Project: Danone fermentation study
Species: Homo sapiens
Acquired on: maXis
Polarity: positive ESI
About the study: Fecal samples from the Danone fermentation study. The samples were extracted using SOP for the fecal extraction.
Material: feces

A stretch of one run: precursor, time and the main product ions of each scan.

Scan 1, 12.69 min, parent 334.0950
310.8861 = 22
293.0334 = 23
292.1794 = 23
278.7813 = 22
211.1294 = 21
150.0613 = 182
149.0594 = 999
148.9814 = 22
105.0350 = 76

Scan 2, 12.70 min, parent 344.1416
326.8789 = 27
280.9040 = 32
273.9877 = 38
213.1552 = 30
165.0843 = 31
164.0808 = 124
164.0423 = 32
163.0752 = 999
163.0194 = 29
149.0556 = 63
141.0267 = 31
106.0358 = 57
105.0334 = 367
105.0136 = 49

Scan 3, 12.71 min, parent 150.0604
150.0638 = 651
122.0200 = 130
106.0392 = 191
105.0348 = 999
88.0136 = 61
85.0630 = 67

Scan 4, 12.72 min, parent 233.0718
211.9448 = 252
209.0624 = 414
194.8303 = 281
176.9762 = 207
157.0547 = 274
116.0684 = 281
109.0230 = 170
106.0389 = 148
105.0330 = 999
95.0489 = 185
84.9614 = 237

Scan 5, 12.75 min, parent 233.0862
222.9415 = 204
215.0212 = 623
211.0242 = 226
209.7540 = 301
209.0640 = 999
190.9466 = 333
162.9631 = 226
125.9869 = 333
119.0847 = 269
105.0332 = 816

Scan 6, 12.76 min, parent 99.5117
97.0087 = 548
90.9433 = 999
87.0044 = 451

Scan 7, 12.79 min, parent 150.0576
140.9417 = 83
132.0041 = 119
131.9302 = 129
129.0239 = 76
128.0184 = 86
106.0377 = 155
105.0334 = 999

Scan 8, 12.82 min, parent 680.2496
642.0464 = 45
623.8736 = 42
534.4415 = 67
519.0267 = 40
497.9220 = 57
432.8752 = 37
366.1314 = 276
365.1356 = 999
339.1224 = 66
338.1145 = 198
337.1017 = 698
337.0696 = 55
233.0701 = 37
149.0590 = 45

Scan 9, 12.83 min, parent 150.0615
150.0639 = 999
136.0563 = 82
132.9353 = 82
132.0031 = 64
131.0095 = 143
108.9900 = 111
107.0428 = 96
106.0328 = 61
105.0350 = 692
77.0398 = 71

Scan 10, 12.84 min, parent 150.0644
150.0626 = 999
139.0446 = 90
126.0424 = 107
123.0802 = 127
122.9690 = 74
111.0044 = 111
106.0414 = 171
105.0327 = 835
99.0241 = 87

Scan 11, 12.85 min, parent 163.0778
163.0744 = 999
148.0083 = 84
136.9398 = 56
128.9623 = 56
117.9717 = 67
105.0352 = 533
89.0068 = 95
86.9543 = 67

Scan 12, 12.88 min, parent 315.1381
150.0624 = 149
149.0594 = 999
105.0331 = 101

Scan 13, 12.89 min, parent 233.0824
218.0687 = 290
216.0233 = 183
209.0572 = 999
208.9348 = 354
197.0103 = 526
191.0251 = 290
170.9137 = 236
160.9955 = 236
137.0633 = 269
114.9711 = 193
105.0345 = 580
